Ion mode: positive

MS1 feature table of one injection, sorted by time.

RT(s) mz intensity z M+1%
1051 702.667 1.0e2 - -
1051 669.573 9.7e1 - -
1051 322.294 4.8e1 - -
1052 672.624 1.5e2 - -
1052 451.396 1.3e2 - -
1052 645.480 8.3e1 - -
1052 730.692 7.0e1 - -
1052 751.518 5.6e1 - -
1052 934.724 5.6e1 - -
1052 763.507 5.1e1 - -
1052 626.652 5.0e1 - -
1052 668.595 1.4e2 - -
1052 512.402 1.4e2 - -
1052 527.418 1.0e2 - -
1052 749.553 6.8e1 - -
1052 471.362 6.4e1 - -
1052 428.416 5.8e1 - -
1052 525.400 5.2e1 - -
1052 688.500 4.4e1 - -
1052 215.127 3.9e1 - -
1053 545.470 1.3e2 - -
1053 408.348 1.0e2 - -
1053 500.406 9.6e1 - -
1053 434.370 9.4e1 - -
1053 429.317 9.2e1 - -
1053 435.361 8.4e1 - -
1053 708.500 5.5e1 - -
1053 766.645 5.4e1 - -
1053 610.176 5.3e1 - -
1053 719.544 5.3e1 - -
1053 860.666 4.8e1 - -
1053 918.691 4.3e1 - -
1053 612.525 1.6e2 - -
1053 514.424 1.3e2 - -
1053 583.584 1.3e2 - -
1053 613.512 1.2e2 - -
1053 488.410 1.2e2 - -
1053 425.368 1.1e2 - -
1053 426.392 9.7e1 - -
1053 677.649 9.2e1 - -
1053 409.344 8.8e1 - -
1053 455.431 7.9e1 - -
1053 514.526 6.8e1 - -
1053 383.327 6.2e1 - -
1053 367.310 4.9e1 - -
1054 380.322 9.1e1 - -
1054 542.547 7.7e1 - -
1054 382.336 6.2e1 - -
1054 653.658 6.1e1 - -
1054 788.606 6.1e1 - -
1054 692.673 1.2e2 - -
1054 541.541 1.1e2 - -
1054 397.344 1.0e2 - -
1054 746.568 9.2e1 - -
1054 584.604 8.8e1 - -
1054 653.540 8.4e1 - -
1054 652.555 7.9e1 - -
1054 412.382 7.9e1 - -
1054 556.568 7.2e1 - -
1054 772.609 6.9e1 - -
1054 612.635 6.0e1 - -
1054 789.598 4.9e1 - -
1054 707.699 4.7e1 - -
1054 780.674 4.7e1 - -
1054 595.454 4.4e1 - -
1055 682.603 1.2e2 - -
1055 570.589 7.3e1 - -
1055 691.663 7.1e1 - -
1055 381.326 5.2e1 - -
1055 703.681 5.2e1 - -
1055 542.430 1.4e2 - -
1055 583.475 9.3e1 - -
1055 732.594 8.1e1 - -
1055 523.846 7.3e1 - -
1055 352.296 5.6e1 - -
1055 482.818 5.4e1 - -
1055 761.558 4.5e1 - -
1056 569.460 9.3e1 - -
1056 568.461 9.2e1 - -
1056 102.091 8.0e1 - -
1056 703.670 5.9e1 - -
1056 403.298 4.7e1 - -
1056 459.335 1.3e2 - -
1056 429.311 1.1e2 - -
1056 474.388 1.1e2 - -
1056 460.372 8.8e1 - -
1056 399.305 8.4e1 - -
1056 721.554 8.2e1 - -
1056 744.561 7.0e1 - -
1056 639.644 6.1e1 - -
1056 720.715 5.1e1 - -
1056 331.205 4.1e1 - -
1057 273.168 1.4e2 - -
1057 777.218 1.4e2 1 76
1057 489.332 1.2e2 - -
1057 527.528 1.0e2 - -
1057 446.342 9.9e1 - -
1057 215.126 6.3e1 - -
1057 834.626 4.4e1 - -
1057 525.503 1.5e2 - -
1057 407.328 1.0e2 - -
1057 402.291 8.0e1 - -
1057 458.357 5.3e1 - -
1057 413.272 5.0e1 - -
1058 473.363 1.5e2 - -
1058 533.358 1.1e2 - -
1058 313.234 1.0e2 - -
1058 611.620 1.0e2 - -
1058 425.368 9.2e1 - -
1058 547.370 6.9e1 - -
1058 625.638 6.8e1 - -
1058 791.231 5.8e1 - -
1058 800.632 4.8e1 - -
1058 443.330 1.3e2 - -
1058 371.269 8.4e1 - -
1058 663.455 7.8e1 - -
1058 667.671 5.8e1 - -
1058 430.325 5.6e1 - -
1058 763.520 5.0e1 - -
1059 649.621 1.3e2 - -
1059 501.401 1.2e2 - -
1059 710.615 9.3e1 - -
1059 359.232 5.1e1 - -
1059 503.333 4.9e1 - -
1059 229.139 4.6e1 - -
1059 758.581 4.3e1 - -
1059 682.594 1.3e2 - -
1059 671.575 1.2e2 - -
1059 673.623 8.5e1 - -
1059 652.541 8.3e1 - -
1059 661.485 8.0e1 - -
1059 675.506 8.0e1 - -
1059 500.406 7.8e1 - -
1059 457.339 6.9e1 - -
1059 782.661 6.8e1 - -
1059 653.660 6.5e1 - -
1060 612.526 1.5e2 - -
1060 561.508 1.4e2 - -
1060 488.401 1.3e2 - -
1060 587.370 8.9e1 - -
1060 456.446 8.8e1 - -
1060 719.529 7.7e1 - -
1060 542.557 6.9e1 - -
1060 405.314 6.5e1 - -
1060 358.264 5.2e1 - -
1060 761.568 4.5e1 - -
1060 557.455 1.4e2 - -
1060 483.455 1.3e2 - -
1060 643.559 1.2e2 - -
1060 726.625 1.1e2 - -
1060 718.692 1.0e2 - -
1060 568.460 8.8e1 - -
1060 598.617 7.1e1 - -
1060 505.316 5.0e1 - -
1060 715.684 4.2e1 - -
1061 652.654 1.4e2 - -
1061 704.672 1.1e2 - -
1061 696.621 1.1e2 - -
1061 556.573 8.0e1 - -
1061 471.363 7.1e1 - -
1061 609.480 6.8e1 - -
1061 688.509 6.2e1 - -
1061 489.401 1.3e2 - -
1061 669.569 1.0e2 - -
1061 555.553 1.0e2 - -
1061 625.622 9.5e1 - -
1061 425.378 8.7e1 - -
1061 677.657 8.6e1 - -
1061 711.606 8.5e1 - -
1061 701.654 7.4e1 - -
1061 625.530 7.3e1 - -
1061 405.321 7.2e1 - -
1061 722.711 4.9e1 - -
1061 414.398 4.6e1 - -
1062 481.437 1.5e2 - -
1062 587.506 1.5e2 - -
1062 641.544 1.3e2 - -
1062 540.438 1.0e2 - -
1062 394.341 8.7e1 - -
1062 567.447 6.7e1 - -
1062 457.348 6.5e1 - -
1062 760.572 5.8e1 - -
1062 406.334 5.6e1 - -
1062 698.607 1.6e2 - -
1062 559.475 1.4e2 - -
1062 439.398 1.1e2 - -
1062 583.588 1.1e2 - -
1062 217.106 1.0e2 - -
1062 446.354 9.2e1 - -
1062 417.314 8.9e1 - -
1062 679.674 6.5e1 - -
1062 707.480 5.6e1 - -
1062 352.304 4.7e1 - -
1063 531.451 1.5e2 - -
1063 475.391 1.5e2 - -
1063 599.510 1.5e2 - -
1063 488.405 1.3e2 - -
1063 499.393 1.2e2 - -
1063 514.425 1.1e2 - -
1063 597.488 1.1e2 - -
1063 702.670 1.1e2 - -
1063 397.340 1.0e2 - -
1063 412.387 8.1e1 - -
1063 393.314 7.7e1 - -
1063 570.587 7.4e1 - -
1063 682.604 1.3e2 - -
1063 447.352 1.3e2 - -
1063 448.379 1.1e2 - -
1063 474.390 1.1e2 - -
1063 555.561 9.2e1 - -
1063 426.400 8.9e1 - -
1063 527.527 8.0e1 - -
1063 379.299 7.9e1 - -
1063 705.511 7.7e1 - -
1063 398.365 7.0e1 - -
1063 371.275 6.5e1 - -
1063 427.396 5.5e1 - -
1063 660.479 4.5e1 - -
1064 557.463 1.5e2 - -
1064 467.423 1.4e2 - -
1064 461.375 1.2e2 - -
1064 380.327 1.0e2 - -
1064 704.681 9.9e1 1 57
1064 455.423 9.9e1 - -
1064 569.573 9.4e1 - -
1064 420.343 8.9e1 - -
1064 680.691 7.6e1 - -
1064 747.562 6.6e1 - -
1064 687.642 6.3e1 - -
1064 514.525 6.2e1 - -
1064 418.328 5.4e1 - -
1064 516.440 1.5e2 - -
1064 453.408 1.4e2 - -
1064 515.421 1.2e2 - -
1064 483.449 1.1e2 - -
1064 484.476 1.1e2 - -
1064 651.633 1.1e2 - -
1064 435.365 1.1e2 - -
1064 448.381 1.0e2 - -
1064 460.374 9.2e1 - -
1064 540.429 9.1e1 - -
1064 471.355 7.3e1 - -
1064 689.664 6.6e1 - -
1064 626.652 6.3e1 - -
1065 690.663 1.5e2 1 51
1065 512.410 1.4e2 - -
1065 703.532 1.3e2 - -
1065 433.344 1.2e2 - -
1065 569.463 1.1e2 - -
1065 422.363 1.1e2 - -
1065 470.459 1.0e2 - -
1065 610.502 9.3e1 - -
1065 528.536 7.4e1 - -
1065 428.416 5.7e1 - -
1065 291.252 5.6e1 - -
1065 338.338 5.0e1 - -
1065 667.681 4.9e1 - -
1065 658.612 1.5e2 - -
1065 473.366 1.4e2 - -
1065 449.377 1.3e2 - -
1065 431.325 1.1e2 - -
1065 746.557 9.6e1 - -
1065 653.542 8.4e1 - -
1065 511.387 7.7e1 - -
1065 483.363 5.9e1 - -
1065 384.350 5.3e1 - -
1065 402.287 5.1e1 - -
1066 487.379 1.5e2 - -
1066 654.573 1.5e2 - -
1066 481.441 1.5e2 - -
1066 463.393 1.5e2 - -
1066 451.395 1.5e2 - -
1066 668.603 1.4e2 - -
1066 409.348 1.3e2 - -
1066 613.528 1.2e2 - -
1066 407.332 1.2e2 - -
1066 702.525 1.2e2 - -
1066 439.391 1.2e2 - -
1066 411.358 1.1e2 - -
1066 423.353 1.1e2 - -
1066 718.682 9.7e1 - -
1066 625.625 9.3e1 - -
1066 555.446 9.3e1 - -
1066 706.696 8.4e1 - -
1066 584.603 8.0e1 - -
1066 368.306 7.3e1 - -
1066 406.334 6.0e1 - -
1066 660.491 5.8e1 - -
1066 687.531 5.8e1 - -
1066 691.504 5.5e1 - -
1066 428.409 5.5e1 - -
1066 486.497 5.3e1 - -
1066 612.166 3.8e1 - -
1067 543.445 1.5e2 - -
1067 477.408 1.5e2 - -
1067 489.400 1.5e2 - -
1067 421.344 1.4e2 - -
1067 649.620 1.4e2 - -
1067 658.502 1.3e2 - -
1067 645.587 1.2e2 - -
1067 541.435 1.0e2 - -
1067 437.376 1.0e2 - -
1067 434.365 9.7e1 - -
1067 694.598 9.6e1 - -
1067 397.347 9.1e1 - -
1067 920.699 6.7e1 - -
1067 383.331 5.7e1 - -
1067 392.310 5.2e1 - -
1067 413.270 4.9e1 - -
1067 527.424 1.4e2 - -
1067 668.587 1.4e2 - -
1067 502.426 1.3e2 - -
1067 436.382 1.2e2 - -
1067 696.601 9.8e1 - -
1067 195.123 4.3e1 - -
1068 408.352 1.1e2 - -
1068 610.172 7.5e1 - -
1068 322.296 7.4e1 - -
1068 432.343 6.9e1 - -
1068 661.626 1.1e2 - -
1068 659.612 8.3e1 - -
1069 445.789 1.1e2 - -
1069 421.789 1.5e2 - -
1069 115.969 1.5e2 - -
1069 117.965 6.0e1 - -
1070 195.997 7.6e1 - -
1071 158.006 1.5e2 - -
1071 396.758 4.9e1 - -
1071 289.861 1.3e2 - -
1072 125.964 9.1e1 - -
1072 165.986 6.7e1 - -
1072 163.994 6.0e1 - -
1072 241.887 1.3e2 - -
1072 275.885 1.1e2 - -
1072 110.522 9.4e1 - -
1072 271.885 7.6e1 - -
1072 418.784 3.5e1 - -
1073 250.977 4.3e1 - -
1073 306.865 4.2e1 - -
1073 404.795 5.6e1 - -
1073 512.816 4.7e1 - -
1073 246.936 3.5e1 - -
1073 117.937 3.2e1 - -
1074 180.994 5.6e1 - -
1074 298.886 5.2e1 - -
1074 102.014 4.9e1 - -
1074 147.972 1.4e2 - -
1074 190.985 8.6e1 - -
1074 296.870 7.3e1 - -
1074 105.964 6.7e1 - -
1074 152.959 5.2e1 - -
1074 109.023 4.7e1 - -
1075 156.974 9.6e1 - -
1075 130.011 8.4e1 - -
1075 139.000 6.3e1 - -
1075 145.933 6.0e1 - -
1075 312.889 4.4e1 - -
1075 176.974 4.1e1 - -
1075 275.890 1.1e2 - -
1075 247.945 7.8e1 - -
1075 262.872 5.2e1 - -
1075 371.790 5.1e1 - -
1075 167.971 3.0e1 - -
1076 299.893 1.5e2 - -
1076 169.981 1.1e2 - -
1076 153.001 5.8e1 - -
1076 127.970 3.8e1 - -
1076 263.868 6.4e1 - -
1076 200.998 5.3e1 - -
1076 375.794 3.2e1 - -
1077 297.879 1.4e2 - -
1077 304.889 1.3e2 - -
1077 143.046 3.2e1 - -
1077 480.710 8.3e1 - -
1077 131.973 4.2e1 - -
1077 410.772 3.2e1 - -
1078 453.772 6.0e1 - -
1078 525.711 3.9e1 - -
1078 285.892 8.0e1 - -
1078 129.961 5.0e1 - -
1079 171.997 8.5e1 - -
1079 201.001 4.8e1 - -
1079 597.636 4.1e1 - -
1079 276.893 6.6e1 - -
1079 481.715 5.3e1 - -
1080 254.864 6.9e1 - -
1080 509.706 4.6e1 - -
1080 142.965 1.5e2 - -
1080 153.002 5.1e1 - -
1080 361.793 4.2e1 1 31
1081 259.888 1.0e2 - -
1081 288.891 7.4e1 - -
1081 301.887 3.0e1 - -
1081 318.792 8.5e1 - -
1081 244.872 5.5e1 - -
1081 289.889 4.5e1 - -
1082 114.969 1.3e2 - -
1082 158.005 8.2e1 - -
1082 247.863 3.4e1 - -
1082 102.016 4.6e1 - -
